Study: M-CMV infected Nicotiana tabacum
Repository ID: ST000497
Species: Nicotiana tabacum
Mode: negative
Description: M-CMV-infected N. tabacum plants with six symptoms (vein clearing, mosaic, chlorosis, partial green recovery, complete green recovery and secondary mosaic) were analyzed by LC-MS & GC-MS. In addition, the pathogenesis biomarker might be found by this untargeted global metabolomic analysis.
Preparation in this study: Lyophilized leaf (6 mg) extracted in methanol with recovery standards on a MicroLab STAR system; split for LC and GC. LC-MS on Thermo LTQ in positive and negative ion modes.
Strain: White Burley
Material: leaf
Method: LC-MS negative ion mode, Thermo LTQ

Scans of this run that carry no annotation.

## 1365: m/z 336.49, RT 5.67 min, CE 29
[317.34: 1.00, 319.38: 0.77, 315.31: 0.28, 318.19: 0.18, 292.08: 0.15, 304.24: 0.14, 320.31: 0.14, 250.82: 0.13, 290.78: 0.12, 334.67: 0.11, 316.31: 0.08, 295.31: 0.07, 228.19: 0.07, 333.18: 0.05, 225.28: 0.05, 125.19: 0.05, 305.13: 0.05, 265.50: 0.05]

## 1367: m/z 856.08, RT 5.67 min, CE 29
[780.55: 1.00, 721.43: 0.19, 695.41: 0.11, 794.63: 0.09, 792.55: 0.08, 796.45: 0.08, 778.55: 0.05]

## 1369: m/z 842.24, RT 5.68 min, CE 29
[780.43: 1.00, 560.40: 0.80, 559.43: 0.55, 562.33: 0.53, 561.35: 0.48, 721.59: 0.39, 764.53: 0.30, 695.51: 0.28, 765.45: 0.19, 563.40: 0.19, 766.53: 0.10, 722.54: 0.08, 840.69: 0.08, 438.54: 0.07, 579.41: 0.04, 720.98: 0.04]

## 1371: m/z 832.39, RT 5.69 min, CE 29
[699.66: 1.00, 741.70: 0.84, 742.78: 0.48, 700.68: 0.44, 756.64: 0.07, 697.53: 0.07]

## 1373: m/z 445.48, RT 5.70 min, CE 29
[313.37: 1.00, 415.45: 0.39, 331.34: 0.19, 314.46: 0.18, 427.43: 0.14, 416.46: 0.13, 191.07: 0.12, 332.25: 0.05, 295.26: 0.05, 428.48: 0.04]

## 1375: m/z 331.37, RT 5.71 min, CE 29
[313.26: 1.00, 331.29: 0.28, 314.24: 0.24]

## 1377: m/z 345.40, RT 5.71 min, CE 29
[313.20: 1.00, 331.35: 0.28, 314.25: 0.23, 332.38: 0.07]

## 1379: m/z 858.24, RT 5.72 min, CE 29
[780.54: 1.00, 781.61: 0.29, 721.61: 0.19, 779.91: 0.16, 695.47: 0.13, 722.56: 0.07, 696.52: 0.04]

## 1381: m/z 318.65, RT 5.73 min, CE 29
[298.47: 1.00, 318.52: 0.47, 285.21: 0.37, 299.51: 0.16, 297.34: 0.14, 286.30: 0.10, 289.31: 0.09, 231.24: 0.05, 303.31: 0.04, 246.17: 0.04, 304.45: 0.03, 275.21: 0.03]

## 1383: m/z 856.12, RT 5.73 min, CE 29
[780.54: 1.00, 721.56: 0.20, 695.54: 0.12, 779.86: 0.11, 794.64: 0.11, 796.73: 0.08, 793.56: 0.07, 536.52: 0.04, 318.42: 0.04, 722.38: 0.04, 792.85: 0.03, 795.92: 0.03]

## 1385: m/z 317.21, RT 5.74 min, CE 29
[298.53: 1.00, 297.38: 0.33, 317.61: 0.04]

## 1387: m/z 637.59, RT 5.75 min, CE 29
[318.44: 1.00, 505.38: 0.32, 317.79: 0.16, 506.35: 0.12, 319.46: 0.06]

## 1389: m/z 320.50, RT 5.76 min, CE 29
[299.51: 1.00, 302.14: 0.03]

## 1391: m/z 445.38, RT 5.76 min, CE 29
[313.31: 1.00, 415.37: 0.40, 314.26: 0.20, 331.22: 0.19, 427.41: 0.15, 416.39: 0.14, 190.94: 0.14, 295.32: 0.06, 428.39: 0.05, 332.21: 0.05]

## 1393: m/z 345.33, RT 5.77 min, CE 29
[313.28: 1.00, 331.27: 0.29, 314.24: 0.24, 332.25: 0.08]

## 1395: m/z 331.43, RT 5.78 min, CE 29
[313.37: 1.00, 331.29: 0.25, 314.33: 0.19]

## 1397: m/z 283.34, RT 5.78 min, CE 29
[283.26: 1.00, 265.17: 0.67, 266.33: 0.06, 263.64: 0.02, 238.33: 0.02]

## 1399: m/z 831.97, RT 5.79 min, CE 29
[699.79: 1.00, 741.71: 0.82, 700.74: 0.44, 742.70: 0.43]

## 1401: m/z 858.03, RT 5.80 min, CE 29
[780.38: 1.00, 721.53: 0.18, 695.49: 0.14, 781.57: 0.13, 722.57: 0.05]

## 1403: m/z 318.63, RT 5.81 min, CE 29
[285.27: 1.00, 298.41: 0.82, 303.25: 0.43, 318.48: 0.33, 299.52: 0.31, 286.28: 0.31, 297.48: 0.27, 304.26: 0.15, 287.40: 0.12, 275.23: 0.06, 301.41: 0.06, 206.01: 0.06, 289.37: 0.05, 300.29: 0.05, 257.75: 0.04, 259.09: 0.04, 234.12: 0.04, 218.90: 0.04]

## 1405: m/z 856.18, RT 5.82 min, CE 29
[780.38: 1.00, 575.32: 0.19, 415.31: 0.19, 792.52: 0.18, 577.40: 0.17, 695.60: 0.15, 721.45: 0.15, 279.26: 0.12, 794.57: 0.12, 413.18: 0.09, 733.55: 0.09, 578.39: 0.07, 277.18: 0.07, 593.50: 0.07, 796.61: 0.07, 595.46: 0.06, 694.90: 0.06, 296.82: 0.05]

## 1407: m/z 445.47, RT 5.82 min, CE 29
[313.27: 1.00, 415.38: 0.38, 331.31: 0.19, 314.27: 0.19, 427.42: 0.15, 416.42: 0.13, 191.01: 0.12, 295.43: 0.05, 428.43: 0.05, 332.36: 0.05]

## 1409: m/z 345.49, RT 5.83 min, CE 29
[313.22: 1.00, 331.29: 0.30, 314.25: 0.23, 332.39: 0.07]

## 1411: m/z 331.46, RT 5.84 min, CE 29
[313.19: 1.00, 331.31: 0.24, 314.24: 0.24]

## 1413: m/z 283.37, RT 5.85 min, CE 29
[283.22: 1.00, 265.26: 0.93, 266.30: 0.27, 239.17: 0.21, 237.23: 0.09, 251.15: 0.07, 197.09: 0.07, 252.33: 0.07, 182.94: 0.06, 221.09: 0.06, 223.08: 0.05, 163.22: 0.05, 227.23: 0.05, 175.15: 0.04, 198.08: 0.03, 211.98: 0.03, 168.82: 0.03, 187.07: 0.03]

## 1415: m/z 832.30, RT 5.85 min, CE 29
[699.71: 1.00, 741.79: 0.89, 700.69: 0.46, 742.77: 0.45, 756.66: 0.04]

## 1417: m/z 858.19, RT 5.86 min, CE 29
[780.55: 1.00, 781.51: 0.40, 721.52: 0.23, 782.62: 0.16, 779.87: 0.14, 723.66: 0.12, 722.67: 0.12, 695.41: 0.12, 696.43: 0.07, 576.41: 0.04, 794.44: 0.04, 578.36: 0.04, 697.45: 0.03]

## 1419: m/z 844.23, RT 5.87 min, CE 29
[766.63: 1.00, 767.62: 0.62, 782.62: 0.57, 723.56: 0.53, 780.69: 0.48, 697.59: 0.25, 707.64: 0.24, 781.64: 0.22, 721.58: 0.20, 722.78: 0.20, 780.07: 0.19, 695.47: 0.13, 708.60: 0.13, 765.64: 0.12, 681.60: 0.10, 438.50: 0.09, 768.64: 0.08, 724.60: 0.07]

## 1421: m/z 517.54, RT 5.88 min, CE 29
[427.46: 1.00, 385.28: 0.74, 428.48: 0.35, 386.27: 0.19, 517.50: 0.07, 487.38: 0.05, 341.46: 0.05]

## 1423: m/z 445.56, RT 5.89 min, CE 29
[313.26: 1.00, 415.40: 0.39, 314.28: 0.22, 331.34: 0.19, 427.45: 0.16, 416.39: 0.15, 190.95: 0.13, 295.41: 0.05, 332.31: 0.05, 428.40: 0.04]

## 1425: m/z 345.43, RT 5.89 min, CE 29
[313.29: 1.00, 331.36: 0.28, 314.28: 0.22, 332.34: 0.08]

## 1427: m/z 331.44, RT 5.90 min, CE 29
[313.33: 1.00, 331.21: 0.26, 314.26: 0.23]

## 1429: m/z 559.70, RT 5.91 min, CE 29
[427.43: 1.00, 428.45: 0.32]

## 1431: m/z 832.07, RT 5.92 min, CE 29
[699.62: 1.00, 741.84: 0.88, 700.62: 0.51, 742.79: 0.47]

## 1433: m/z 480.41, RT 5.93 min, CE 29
[409.40: 1.00, 424.34: 0.76, 425.42: 0.18, 410.42: 0.16, 408.37: 0.09, 437.47: 0.04, 421.37: 0.03]

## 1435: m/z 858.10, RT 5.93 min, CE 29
[780.51: 1.00, 782.61: 0.33, 781.50: 0.26, 723.53: 0.16, 721.47: 0.14, 695.67: 0.10, 697.02: 0.09, 722.47: 0.06, 796.00: 0.06, 697.76: 0.06, 695.01: 0.06, 794.53: 0.05, 779.69: 0.04]

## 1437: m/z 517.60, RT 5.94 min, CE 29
[427.40: 1.00, 385.36: 0.65, 428.41: 0.28, 386.36: 0.20, 517.48: 0.08, 281.33: 0.06, 341.38: 0.04, 487.41: 0.03]

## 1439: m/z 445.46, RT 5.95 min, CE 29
[313.24: 1.00, 415.39: 0.39, 314.29: 0.20, 331.32: 0.18, 427.39: 0.13, 191.05: 0.12, 416.41: 0.12, 295.31: 0.05, 428.48: 0.05, 332.42: 0.04]

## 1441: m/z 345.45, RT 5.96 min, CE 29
[313.41: 1.00, 331.31: 0.29, 314.35: 0.21, 332.25: 0.07]

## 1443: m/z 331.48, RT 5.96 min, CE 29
[313.21: 1.00, 331.20: 0.26, 314.23: 0.24]

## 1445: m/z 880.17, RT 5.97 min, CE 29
[804.48: 1.00, 745.43: 0.28, 816.59: 0.10, 719.31: 0.10, 746.69: 0.09, 832.75: 0.08, 831.87: 0.08, 817.73: 0.04, 818.77: 0.04, 802.42: 0.04, 805.29: 0.04, 833.74: 0.03]

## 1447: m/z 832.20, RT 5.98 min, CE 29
[699.72: 1.00, 741.74: 0.96, 742.81: 0.55, 700.76: 0.52, 756.58: 0.10, 697.51: 0.07]

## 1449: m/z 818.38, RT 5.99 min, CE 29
[756.55: 1.00, 697.60: 0.99, 671.63: 0.38, 698.53: 0.18, 742.55: 0.15, 741.54: 0.13, 670.90: 0.07, 303.26: 0.06, 727.64: 0.06, 687.59: 0.04, 728.82: 0.03, 329.25: 0.03]

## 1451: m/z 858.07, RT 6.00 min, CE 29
[780.34: 1.00, 782.62: 0.39, 781.44: 0.23, 723.77: 0.20, 721.55: 0.12, 695.50: 0.12, 723.12: 0.11, 697.29: 0.09, 724.76: 0.04, 796.50: 0.04]

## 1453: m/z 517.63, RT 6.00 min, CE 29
[427.45: 1.00, 385.26: 0.69, 428.51: 0.34, 386.31: 0.21, 517.41: 0.07, 487.47: 0.05]

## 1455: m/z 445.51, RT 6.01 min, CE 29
[313.24: 1.00, 415.33: 0.41, 314.22: 0.22, 331.38: 0.19, 427.33: 0.15, 416.39: 0.13, 191.04: 0.13, 295.32: 0.06, 428.44: 0.05, 332.35: 0.05]

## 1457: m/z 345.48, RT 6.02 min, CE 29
[313.33: 1.00, 331.32: 0.29, 314.29: 0.23, 332.30: 0.08]

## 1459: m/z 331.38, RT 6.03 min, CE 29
[313.23: 1.00, 331.31: 0.27, 314.26: 0.24]

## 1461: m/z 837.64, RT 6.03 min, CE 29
[559.42: 1.00, 560.40: 0.25, 577.27: 0.03]

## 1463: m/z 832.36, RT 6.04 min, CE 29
[741.72: 1.00, 699.80: 0.96, 756.50: 0.77, 697.65: 0.53, 700.71: 0.46, 742.82: 0.42, 671.55: 0.16, 698.59: 0.09, 770.70: 0.03, 670.78: 0.03]

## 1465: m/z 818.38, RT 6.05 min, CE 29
[756.58: 1.00, 697.52: 0.94, 671.55: 0.29, 742.60: 0.29, 698.56: 0.20, 741.54: 0.14, 560.33: 0.06, 670.87: 0.05, 329.24: 0.05, 743.65: 0.05, 727.82: 0.05, 537.43: 0.03, 538.49: 0.03]

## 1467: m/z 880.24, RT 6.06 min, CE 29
[804.55: 1.00, 745.31: 0.21, 719.33: 0.11, 832.82: 0.10, 831.74: 0.07, 746.39: 0.05, 816.56: 0.04, 789.56: 0.03]

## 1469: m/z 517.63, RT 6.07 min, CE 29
[427.39: 1.00, 385.30: 0.60, 428.51: 0.33, 386.41: 0.18, 517.44: 0.06, 487.29: 0.05]

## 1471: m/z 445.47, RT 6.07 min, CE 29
[313.24: 1.00, 415.32: 0.41, 314.23: 0.22, 331.27: 0.21, 427.36: 0.14, 416.33: 0.13, 190.98: 0.12, 428.37: 0.05, 332.44: 0.05, 295.30: 0.05]

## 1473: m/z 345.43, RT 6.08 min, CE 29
[313.22: 1.00, 331.33: 0.28, 314.24: 0.24, 332.34: 0.08]

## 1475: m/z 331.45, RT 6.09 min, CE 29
[313.24: 1.00, 331.37: 0.26, 314.24: 0.25]

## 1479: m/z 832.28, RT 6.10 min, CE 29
[756.58: 1.00, 697.57: 0.77, 741.67: 0.74, 699.74: 0.65, 700.75: 0.43, 742.78: 0.37, 671.57: 0.30, 698.72: 0.11, 770.64: 0.05]

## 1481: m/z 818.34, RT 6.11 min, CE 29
[756.55: 1.00, 697.55: 0.98, 671.44: 0.46, 742.68: 0.23, 698.46: 0.20, 329.17: 0.17, 741.80: 0.14, 538.39: 0.12, 560.46: 0.11, 743.63: 0.11, 559.50: 0.07, 537.45: 0.07, 506.49: 0.06, 727.80: 0.05, 670.67: 0.04, 789.85: 0.04, 285.18: 0.04, 561.55: 0.04]

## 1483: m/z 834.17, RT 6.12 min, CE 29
[756.51: 1.00, 697.44: 0.71, 671.46: 0.27, 698.47: 0.15, 700.74: 0.14, 742.78: 0.13, 741.64: 0.07, 743.77: 0.07, 701.74: 0.07, 757.64: 0.05, 699.69: 0.04]

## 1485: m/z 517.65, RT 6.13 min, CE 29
[427.45: 1.00, 385.43: 0.68, 428.45: 0.32, 386.47: 0.18, 517.56: 0.06, 341.28: 0.03, 488.55: 0.03]
